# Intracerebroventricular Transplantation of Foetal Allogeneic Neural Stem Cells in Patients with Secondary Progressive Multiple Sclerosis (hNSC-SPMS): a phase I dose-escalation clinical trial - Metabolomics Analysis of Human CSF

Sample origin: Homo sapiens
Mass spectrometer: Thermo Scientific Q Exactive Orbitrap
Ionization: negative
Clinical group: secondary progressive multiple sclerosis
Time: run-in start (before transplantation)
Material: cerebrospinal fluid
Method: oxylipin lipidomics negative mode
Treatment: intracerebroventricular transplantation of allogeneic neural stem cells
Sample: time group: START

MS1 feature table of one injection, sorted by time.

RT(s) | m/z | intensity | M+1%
48 | 339.7129 | 6.5e4 | -
48 | 296.8117 | 6.4e4 | -
48 | 455.7810 | 5.9e4 | -
48 | 341.7102 | 5.7e4 | -
48 | 409.7909 | 5.5e4 | -
48 | 407.7940 | 5.2e4 | -
48 | 336.7176 | 5.1e4 | -
48 | 309.1022 | 4.5e4 | -
48 | 148.8902 | 4.4e4 | -
48 | 373.8173 | 4.2e4 | -
48 | 178.8967 | 4.2e4 | -
48 | 582.7352 | 4.0e4 | -
48 | 410.8562 | 9.9e4 | -
48 | 315.8586 | 9.7e4 | -
48 | 337.8667 | 7.3e4 | -
48 | 178.8578 | 6.6e4 | -
48 | 317.8557 | 6.2e4 | -
48 | 586.7296 | 4.9e4 | -
48 | 236.8654 | 4.3e4 | -
48 | 373.8430 | 4.1e4 | -
48 | 143.8640 | 4.1e4 | -
48 | 291.8769 | 3.3e4 | -
48 | 191.9276 | 3.2e4 | -
48 | 250.8333 | 2.9e4 | -
48 | 163.0549 | 2.8e4 | -
49 | 235.9178 | 2.7e5 | -
49 | 353.8582 | 1.7e5 | -
49 | 147.9371 | 1.2e5 | -
49 | 350.9009 | 1.1e5 | -
49 | 237.9149 | 9.3e4 | -
49 | 352.8977 | 6.2e4 | -
49 | 168.8488 | 6.0e4 | -
49 | 297.9184 | 5.7e4 | -
49 | 138.9695 | 5.5e4 | -
49 | 313.8891 | 3.4e4 | -
49 | 328.9189 | 2.0e5 | -
49 | 351.8612 | 1.9e5 | -
49 | 154.9176 | 1.6e5 | -
49 | 171.0055 | 1.3e5 | -
49 | 330.9159 | 1.0e5 | -
